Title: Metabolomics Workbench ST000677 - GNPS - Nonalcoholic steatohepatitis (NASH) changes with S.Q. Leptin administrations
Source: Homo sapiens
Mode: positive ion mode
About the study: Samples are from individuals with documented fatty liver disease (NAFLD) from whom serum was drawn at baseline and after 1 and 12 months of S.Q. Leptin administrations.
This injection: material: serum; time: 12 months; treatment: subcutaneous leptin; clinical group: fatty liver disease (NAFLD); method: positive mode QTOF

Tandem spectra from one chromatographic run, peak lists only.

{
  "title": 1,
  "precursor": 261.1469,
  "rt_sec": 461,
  "mass": [98.9749, 141.0033, 159.9942, 160.0380, 201.0215],
  "h": [0.96, 1.00, 0.12, 0.47, 0.40]
}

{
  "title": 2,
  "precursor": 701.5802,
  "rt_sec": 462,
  "mass": [59.0613, 184.0718, 391.2783, 455.3318, 524.4523, 643.2988, 683.6240],
  "h": [0.37, 1.00, 0.13, 0.21, 0.07, 0.05, 0.11]
}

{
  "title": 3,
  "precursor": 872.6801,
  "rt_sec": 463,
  "mass": [184.0729, 813.5737, 814.6281],
  "h": [0.11, 0.02, 1.00]
}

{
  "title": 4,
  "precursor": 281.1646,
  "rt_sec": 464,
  "mass": [57.0735, 93.0317, 94.0390, 121.0295, 122.0308, 123.0328, 149.0228, 150.0260, 151.0275, 205.0840, 206.0865, 207.0904, 281.1651],
  "h": [0.01, 0.01, 0.01, 0.04, 0.05, 0.05, 0.56, 0.89, 1.00, 0.04, 0.06, 0.15, 0.23]
}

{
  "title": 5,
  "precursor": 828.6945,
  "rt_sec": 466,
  "mass": [184.0723, 629.6024, 630.6188, 638.5693, 645.4785, 648.6187, 666.6392, 762.6017, 768.5296, 769.4794, 769.5190, 770.5997, 772.5202, 776.5839, 776.6185, 810.6732, 821.6427, 822.6454],
  "h": [0.54, 0.08, 0.20, 0.13, 0.11, 0.38, 0.71, 0.09, 0.29, 0.16, 0.09, 0.48, 0.09, 0.10, 0.12, 0.96, 1.00, 0.13]
}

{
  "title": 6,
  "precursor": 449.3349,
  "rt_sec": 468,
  "mass": [59.0628, 162.9446, 410.3347, 419.2934, 419.3234, 449.3360],
  "h": [0.57, 0.01, 0.03, 0.05, 0.23, 1.00]
}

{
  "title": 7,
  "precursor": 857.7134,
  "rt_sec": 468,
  "mass": [184.0738, 754.5567, 798.6161, 799.6609, 799.7350, 857.7047],
  "h": [0.12, 0.02, 0.01, 1.00, 0.01, 0.27]
}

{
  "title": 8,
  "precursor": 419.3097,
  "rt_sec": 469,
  "mass": [57.0711, 85.1007, 149.0244, 293.1699],
  "h": [0.11, 0.34, 1.00, 0.25]
}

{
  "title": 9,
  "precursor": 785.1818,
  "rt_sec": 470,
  "mass": [86.0977, 184.0739, 185.0720],
  "h": [0.04, 1.00, 0.03]
}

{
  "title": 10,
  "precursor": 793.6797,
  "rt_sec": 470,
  "mass": [184.0717, 610.6122, 652.5817, 652.6072, 734.5180, 734.6002, 735.5657, 793.6736],
  "h": [0.02, 0.08, 0.01, 0.02, 0.01, 0.16, 0.02, 1.00]
}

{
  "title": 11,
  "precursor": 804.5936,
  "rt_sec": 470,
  "mass": [184.0733, 185.0771, 385.2752, 420.3187, 508.2536, 621.4701, 621.4950, 663.5623, 745.4904, 746.6125, 761.5188, 761.5344, 787.6630, 788.1111, 794.6639, 795.6813, 802.0042, 804.5997],
  "h": [0.05, 0.01, 0.11, 0.04, 0.01, 0.01, 0.01, 0.02, 0.01, 0.08, 0.01, 0.01, 0.02, 0.01, 0.03, 0.01, 0.01, 1.00]
}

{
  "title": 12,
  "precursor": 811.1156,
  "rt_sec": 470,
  "mass": [184.0734, 626.5863, 627.5842, 750.5735, 751.5777, 752.5598, 752.6028, 787.6921, 808.5700, 809.0543, 811.1174],
  "h": [0.17, 0.15, 0.61, 0.11, 1.00, 0.06, 0.06, 0.05, 0.04, 0.02, 0.03]
}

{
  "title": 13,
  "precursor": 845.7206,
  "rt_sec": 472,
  "mass": [184.0725, 787.5872, 787.6651, 845.7153],
  "h": [0.14, 0.02, 1.00, 0.22]
}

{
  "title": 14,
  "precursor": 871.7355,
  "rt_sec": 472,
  "mass": [184.0723, 812.5677, 813.6093, 813.6817, 871.7298],
  "h": [0.13, 0.02, 0.01, 1.00, 0.20]
}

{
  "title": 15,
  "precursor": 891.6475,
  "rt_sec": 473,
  "mass": [262.0508, 626.5856, 750.5750, 809.6382, 891.6478],
  "h": [0.02, 0.05, 0.16, 0.82, 1.00]
}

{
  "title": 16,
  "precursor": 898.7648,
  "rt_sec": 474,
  "mass": [86.0967, 184.0727, 198.0884, 813.6871, 827.6968, 838.5790, 839.5789, 840.6435, 895.9026, 898.7706],
  "h": [0.02, 0.07, 0.02, 0.01, 0.04, 0.01, 0.02, 0.19, 0.01, 1.00]
}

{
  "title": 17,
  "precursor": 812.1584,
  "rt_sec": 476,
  "mass": [184.0725, 264.2684, 265.2689, 613.6120, 627.5829, 628.5875, 631.6219, 750.5756, 751.5783, 752.5814, 776.5875, 787.6660, 788.6732, 793.6729, 794.6747, 809.6518, 810.6503, 812.1609],
  "h": [0.64, 0.19, 0.13, 0.13, 0.07, 0.26, 0.42, 0.10, 0.11, 0.45, 0.07, 0.32, 0.28, 1.00, 0.16, 0.41, 0.41, 0.34]
}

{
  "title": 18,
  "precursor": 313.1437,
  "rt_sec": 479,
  "mass": [57.0711, 65.0403, 69.0730, 81.0684, 83.0894, 91.0559, 95.0826, 115.0711, 137.1303, 149.0232, 170.0844, 205.0848, 239.2354, 313.1414],
  "h": [0.01, 0.07, 0.02, 0.02, 0.01, 0.63, 0.01, 0.02, 0.02, 1.00, 0.02, 0.22, 0.03, 0.35]
}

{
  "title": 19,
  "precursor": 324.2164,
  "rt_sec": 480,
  "mass": [65.0432, 86.1037, 101.0642, 149.0215, 205.0839, 231.0150, 239.1274, 242.2509, 279.1578, 289.1734, 289.2502, 307.1796, 307.2315, 324.2162],
  "h": [0.02, 0.06, 0.03, 0.62, 0.26, 0.02, 0.04, 0.03, 0.60, 0.07, 0.01, 0.01, 0.01, 1.00]
}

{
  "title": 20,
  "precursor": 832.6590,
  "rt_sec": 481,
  "mass": [184.0705, 361.2729, 472.3544, 517.8578, 612.6097, 630.6199, 649.5137, 691.6014, 773.5051, 774.6334, 803.1196, 832.6544],
  "h": [0.03, 0.02, 0.02, 0.01, 0.01, 0.01, 0.03, 0.02, 0.04, 0.14, 0.02, 1.00]
}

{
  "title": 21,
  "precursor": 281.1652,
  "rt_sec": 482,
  "mass": [93.0351, 98.9744, 121.0288, 122.0284, 123.0338, 149.0228, 150.0259, 151.0277, 205.0837, 205.0934, 206.0889, 207.0909, 281.1649],
  "h": [0.01, 0.02, 0.04, 0.02, 0.03, 0.55, 0.88, 1.00, 0.03, 0.01, 0.07, 0.18, 0.21]
}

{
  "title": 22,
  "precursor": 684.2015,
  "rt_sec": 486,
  "mass": [147.0648, 207.0315, 221.0813, 266.9949, 281.0498, 295.0995, 324.9821, 341.0165, 355.0679, 400.9784, 429.0861, 651.1323, 684.1971],
  "h": [0.01, 0.02, 0.03, 0.01, 0.02, 0.01, 0.01, 0.11, 0.08, 0.01, 0.19, 0.01, 1.00]
}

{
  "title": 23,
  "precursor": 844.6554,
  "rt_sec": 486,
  "mass": [184.0711, 785.5143, 785.5501, 786.5931, 788.6187, 844.6485],
  "h": [0.10, 0.01, 0.03, 0.91, 0.06, 1.00]
}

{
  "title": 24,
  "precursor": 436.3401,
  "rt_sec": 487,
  "mass": [149.0240, 167.0306, 261.1417, 279.1604, 377.1289, 391.2785, 401.2944, 419.3119, 436.3358],
  "h": [0.62, 0.17, 0.09, 0.09, 0.15, 0.69, 0.04, 0.25, 1.00]
}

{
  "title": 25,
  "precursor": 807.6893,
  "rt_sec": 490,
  "mass": [184.0724, 185.0737, 600.6168, 624.5101, 624.5573, 624.6299, 666.5756, 748.4844, 748.5190, 748.5877, 748.6185, 764.5722, 790.5239, 790.6022, 805.1120, 807.6879],
  "h": [0.03, 0.01, 0.01, 0.02, 0.02, 0.07, 0.01, 0.02, 0.01, 0.06, 0.15, 0.01, 0.01, 0.01, 0.01, 1.00]
}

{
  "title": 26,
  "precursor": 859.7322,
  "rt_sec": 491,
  "mass": [184.0719, 801.6818, 859.7318],
  "h": [0.14, 1.00, 0.26]
}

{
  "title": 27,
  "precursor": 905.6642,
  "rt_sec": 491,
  "mass": [184.0706, 640.6000, 742.5578, 764.5941, 823.6600, 905.6694],
  "h": [0.01, 0.04, 0.01, 0.14, 0.81, 1.00]
}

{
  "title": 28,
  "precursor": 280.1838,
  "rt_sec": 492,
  "mass": [93.0343, 121.0276, 122.0316, 149.0230, 150.0261, 205.0849, 206.0889],
  "h": [0.01, 0.05, 0.04, 1.00, 0.96, 0.07, 0.18]
}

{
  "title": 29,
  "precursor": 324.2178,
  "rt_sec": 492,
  "mass": [86.0965, 88.1103, 113.0617, 149.0208, 157.1195, 205.0822, 205.1004, 279.1561, 289.2044, 307.2425, 324.2187],
  "h": [0.05, 0.02, 0.03, 0.84, 0.02, 0.22, 0.05, 0.62, 0.04, 0.11, 1.00]
}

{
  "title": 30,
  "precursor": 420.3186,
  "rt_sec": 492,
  "mass": [57.0710, 150.0350, 162.9421, 250.2560, 264.2702, 281.0196, 312.9939, 325.0262, 325.0414, 343.0512, 355.0899, 367.3403, 385.2668, 385.3539, 403.2930, 411.3073, 411.3254, 420.3198],
  "h": [0.04, 0.07, 0.08, 0.08, 0.14, 0.04, 0.16, 0.04, 0.21, 0.02, 0.05, 0.16, 0.10, 0.14, 0.02, 0.27, 0.07, 1.00]
}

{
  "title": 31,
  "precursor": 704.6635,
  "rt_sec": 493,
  "mass": [59.0627, 86.1004, 184.0725, 185.0716, 185.0788, 565.4073, 646.5837, 686.6661, 687.5022, 704.6646],
  "h": [0.07, 0.02, 0.19, 0.02, 0.01, 0.01, 0.04, 0.02, 0.02, 1.00]
}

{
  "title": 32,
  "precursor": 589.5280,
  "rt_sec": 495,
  "mass": [59.0619, 69.0677, 147.1227, 311.1453, 370.3520, 370.3697, 559.3879],
  "h": [1.00, 0.02, 0.05, 0.08, 0.03, 0.14, 0.10]
}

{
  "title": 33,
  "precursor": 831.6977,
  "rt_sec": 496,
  "mass": [184.0727, 265.2680, 632.6338, 633.6360, 648.5322, 651.6536, 669.6618, 764.5841, 771.5387, 772.4947, 773.6529, 779.6207, 813.6890, 823.6685, 824.6698, 825.6736, 825.7029, 831.6918],
  "h": [0.12, 0.01, 0.01, 0.01, 0.01, 0.02, 0.03, 0.01, 0.01, 0.01, 0.02, 0.01, 0.09, 0.03, 0.04, 0.01, 0.01, 1.00]
}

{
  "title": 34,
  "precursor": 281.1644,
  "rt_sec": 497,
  "mass": [93.0349, 121.0280, 122.0326, 123.0330, 149.0227, 150.0256, 151.0276, 205.0825, 206.0884, 207.0918, 281.1635],
  "h": [0.01, 0.03, 0.04, 0.03, 0.59, 0.85, 1.00, 0.04, 0.08, 0.19, 0.25]
}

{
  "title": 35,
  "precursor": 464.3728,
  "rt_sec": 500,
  "mass": [74.0976, 207.0331, 341.0211, 343.0139, 405.3752, 413.8229, 425.8093, 429.0927, 429.2397, 429.3713, 431.0788, 431.1183, 434.3235, 434.8115, 447.1161, 447.2824, 447.3227, 464.3779],
  "h": [0.64, 0.06, 0.04, 0.07, 0.03, 0.05, 0.05, 0.11, 0.03, 0.03, 0.12, 0.03, 0.06, 0.13, 0.27, 0.03, 0.04, 1.00]
}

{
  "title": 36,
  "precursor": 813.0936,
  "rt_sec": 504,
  "mass": [184.0724, 252.2691, 264.2672, 282.2796, 368.3904, 602.6184, 614.6171, 616.6339, 632.6305, 633.6423, 650.6411, 794.6840, 795.6881],
  "h": [0.03, 0.02, 0.28, 0.03, 0.01, 0.02, 0.13, 0.03, 0.48, 0.03, 0.07, 1.00, 0.07]
}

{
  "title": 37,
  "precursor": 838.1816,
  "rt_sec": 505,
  "mass": [614.6140, 632.6368, 654.6116, 655.6138, 778.6044, 779.6094, 838.1840],
  "h": [0.02, 0.02, 0.70, 0.13, 1.00, 0.30, 0.17]
}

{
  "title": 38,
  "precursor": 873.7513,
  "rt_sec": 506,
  "mass": [184.0729, 797.6899, 815.6982, 873.7511],
  "h": [0.14, 0.01, 1.00, 0.21]
}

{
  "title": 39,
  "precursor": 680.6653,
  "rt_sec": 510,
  "mass": [59.0628, 264.2680, 381.3039, 439.1997, 495.2657, 551.3262, 604.5967, 607.3887, 622.6078, 663.4486, 678.4850, 680.6632],
  "h": [0.11, 0.01, 0.01, 0.01, 0.04, 0.05, 0.04, 0.08, 0.01, 0.30, 0.01, 1.00]
}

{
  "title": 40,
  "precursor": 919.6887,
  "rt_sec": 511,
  "mass": [654.6180, 778.6018, 837.6777, 919.6807],
  "h": [0.04, 0.14, 0.74, 1.00]
}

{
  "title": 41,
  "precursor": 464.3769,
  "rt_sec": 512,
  "mass": [74.0978, 149.0238, 343.0018, 417.3325, 431.0952, 434.3298, 464.3746],
  "h": [0.53, 0.04, 0.20, 0.07, 0.09, 0.24, 1.00]
}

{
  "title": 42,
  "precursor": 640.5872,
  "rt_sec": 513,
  "mass": [311.2507, 339.2904, 341.3018, 341.3336, 369.3348, 603.6385, 605.5438, 605.6219, 623.3101, 623.5461, 623.5961, 640.5795],
  "h": [0.01, 0.15, 0.18, 0.01, 0.02, 0.01, 1.00, 0.02, 0.03, 0.03, 0.03, 0.18]
}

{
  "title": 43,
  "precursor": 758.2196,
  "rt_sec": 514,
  "mass": [147.0658, 184.0727, 207.0309, 221.0834, 266.9972, 281.0502, 295.1043, 326.9641, 341.0164, 355.0709, 415.0386, 429.0872, 474.9994, 503.1045, 758.2203],
  "h": [0.01, 0.04, 0.01, 0.03, 0.01, 0.14, 0.01, 0.01, 0.06, 0.04, 0.04, 0.07, 0.01, 0.11, 1.00]
}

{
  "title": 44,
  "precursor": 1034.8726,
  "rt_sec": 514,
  "mass": [282.2806, 283.2856, 308.3008, 413.2662, 638.5545, 644.5919, 837.6787, 838.6595, 839.6968, 851.7085, 878.6696, 903.6967, 974.6167, 1017.7662, 1017.7983, 1017.8450, 1034.8633],
  "h": [0.02, 0.01, 0.03, 0.12, 0.01, 1.00, 0.03, 0.02, 0.02, 0.02, 0.02, 0.01, 0.01, 0.02, 0.09, 0.02, 0.87]
}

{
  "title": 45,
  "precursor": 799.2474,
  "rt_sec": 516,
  "mass": [59.0628, 146.9788, 149.0212, 184.0700, 391.2786, 392.2828, 392.3037, 739.5674, 740.4658, 758.5646, 760.6146, 783.5444, 799.2471],
  "h": [0.04, 0.01, 0.02, 0.15, 0.05, 0.07, 0.01, 0.06, 0.01, 0.01, 0.05, 0.02, 1.00]
}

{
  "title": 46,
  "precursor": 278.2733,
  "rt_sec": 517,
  "mass": [98.9746, 121.0285, 123.0811, 149.0219, 158.0109, 205.0835, 218.0670, 243.1130, 261.1450, 261.2374],
  "h": [0.10, 0.07, 0.02, 1.00, 0.24, 0.21, 0.08, 0.03, 0.06, 0.04]
}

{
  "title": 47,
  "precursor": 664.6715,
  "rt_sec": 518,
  "mass": [59.0625, 278.2811, 279.2819, 440.1997, 495.2636, 496.2729, 551.3151, 552.3307, 607.3804, 608.3963, 628.6479, 629.5302, 646.5761, 646.6364, 647.5428, 647.6017, 647.6754, 664.6627],
  "h": [0.09, 0.02, 0.02, 0.03, 0.04, 0.11, 0.02, 0.14, 0.02, 0.14, 0.02, 0.03, 0.02, 0.21, 0.02, 0.03, 0.03, 1.00]
}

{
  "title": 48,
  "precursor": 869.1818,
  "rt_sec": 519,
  "mass": [184.0695, 229.1459, 654.6069, 778.5587, 778.6084, 778.6395, 810.6006, 835.6649, 836.7448, 837.6728, 837.7034, 838.6971, 841.5988, 841.6328],
  "h": [0.08, 0.05, 0.17, 0.13, 0.30, 0.02, 0.09, 0.16, 0.07, 1.00, 0.48, 0.27, 0.03, 0.09]
}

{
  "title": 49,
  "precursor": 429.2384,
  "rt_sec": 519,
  "mass": [59.0618, 88.1115, 162.9436, 165.0920, 173.0897, 205.1206, 371.1580, 383.3304, 399.2603, 412.2769, 429.2419],
  "h": [0.03, 0.06, 0.02, 0.15, 0.03, 0.01, 0.01, 0.16, 0.07, 0.04, 1.00]
}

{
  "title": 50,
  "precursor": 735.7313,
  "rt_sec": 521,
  "mass": [88.1133, 184.0714, 185.0737, 264.2704, 418.3282, 419.3470, 588.6273, 600.6026, 610.2775, 618.6152, 618.6801, 630.6308, 636.6113, 636.6320, 648.6301, 675.5923, 700.3951, 735.7273],
  "h": [0.11, 0.13, 0.04, 0.14, 0.03, 0.06, 0.02, 0.07, 0.04, 0.62, 0.03, 0.04, 0.10, 0.13, 0.03, 0.02, 0.02, 1.00]
}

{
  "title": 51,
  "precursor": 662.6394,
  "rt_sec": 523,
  "mass": [252.2682, 262.2554, 264.2686, 278.2833, 282.2819, 614.6208, 626.6295, 644.6282, 658.6046, 662.6343],
  "h": [0.02, 0.03, 0.20, 0.08, 0.04, 0.03, 0.08, 1.00, 0.07, 0.53]
}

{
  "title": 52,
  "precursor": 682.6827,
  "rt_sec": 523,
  "mass": [59.0635, 264.2703, 283.2684, 369.3611, 496.2637, 497.2720, 552.3238, 552.3461, 553.3218, 608.3850, 609.4031, 618.6203, 619.6307, 637.6257, 664.4341, 664.6488, 665.4573, 682.6771],
  "h": [0.08, 0.06, 0.04, 0.04, 0.03, 0.05, 0.04, 0.03, 0.09, 0.05, 0.15, 0.03, 0.30, 0.06, 0.03, 0.09, 0.52, 1.00]
}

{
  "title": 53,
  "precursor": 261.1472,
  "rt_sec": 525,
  "mass": [59.0655, 98.9787, 139.9986, 158.9906, 159.9946, 160.0054],
  "h": [0.13, 1.00, 0.07, 0.22, 0.22, 0.29]
}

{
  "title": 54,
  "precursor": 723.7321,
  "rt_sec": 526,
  "mass": [59.0633, 88.1125, 264.2661, 369.3463, 370.3520, 370.3700, 495.2671, 551.3271, 600.6105, 607.3900, 608.5629, 618.6158, 636.6282, 663.4550, 664.4597, 706.5027, 721.4189, 723.7286],
  "h": [0.01, 0.17, 0.01, 0.01, 0.01, 0.01, 0.01, 0.01, 0.01, 0.02, 0.01, 0.11, 0.06, 0.11, 0.01, 0.04, 0.01, 1.00]
}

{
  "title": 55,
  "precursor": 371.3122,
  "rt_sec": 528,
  "mass": [59.0624, 88.1133, 101.0613, 111.0455, 129.0530, 147.0677, 166.9512, 241.1826, 259.1873, 266.9816, 268.2627, 268.9753, 354.2103, 354.3498, 354.3775, 355.0754, 355.2186, 371.3166],
  "h": [0.33, 0.06, 0.07, 0.08, 0.32, 0.13, 0.29, 0.10, 0.16, 0.13, 0.10, 1.00, 0.05, 0.12, 0.09, 0.10, 0.10, 0.55]
}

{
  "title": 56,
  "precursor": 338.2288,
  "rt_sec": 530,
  "mass": [59.0622, 60.0661, 60.0833, 88.1149, 135.1143, 149.0226, 233.1457, 256.2552, 279.0917, 279.1572, 280.1048, 280.1116, 303.1251, 303.3045, 320.3215, 321.1518, 321.1797, 321.3152],
  "h": [1.00, 0.16, 0.24, 0.05, 0.03, 0.07, 0.02, 0.03, 0.02, 0.01, 0.02, 0.02, 0.02, 0.04, 0.02, 0.02, 0.03, 0.03]
}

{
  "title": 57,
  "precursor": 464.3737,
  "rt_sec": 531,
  "mass": [74.0983, 88.1133, 149.0217, 279.1619, 341.0298, 343.0202, 417.3230, 419.3004, 429.0908, 429.3393, 431.1017, 434.3234, 434.3422, 446.2214, 447.1140, 447.2178, 447.2610, 464.3708],
  "h": [0.61, 0.02, 0.02, 0.01, 0.01, 0.04, 0.01, 0.01, 0.05, 0.01, 0.01, 0.02, 0.03, 0.02, 0.04, 0.02, 0.01, 1.00]
}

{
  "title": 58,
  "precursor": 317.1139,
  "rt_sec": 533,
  "mass": [88.1176, 102.0961, 102.1246, 128.9530, 246.2286, 256.9423, 256.9637, 282.2438, 298.8956, 317.1110],
  "h": [0.01, 0.01, 0.01, 0.02, 0.03, 0.02, 0.12, 0.02, 0.02, 1.00]
}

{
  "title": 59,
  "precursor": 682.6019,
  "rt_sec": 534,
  "mass": [282.2766, 367.3381, 369.3481, 381.2968, 383.3134, 385.3454, 409.3274, 497.2675, 521.4546, 552.3404, 553.3339, 577.5115, 608.3920, 609.3933, 646.6577, 664.6582, 665.4533, 682.6062],
  "h": [0.02, 0.03, 0.02, 0.02, 0.21, 0.30, 0.20, 0.03, 0.02, 0.02, 0.05, 0.20, 0.02, 0.08, 0.02, 0.22, 0.31, 1.00]
}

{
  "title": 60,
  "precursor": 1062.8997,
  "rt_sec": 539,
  "mass": [413.2646, 672.6234, 1062.8989],
  "h": [0.11, 1.00, 0.81]
}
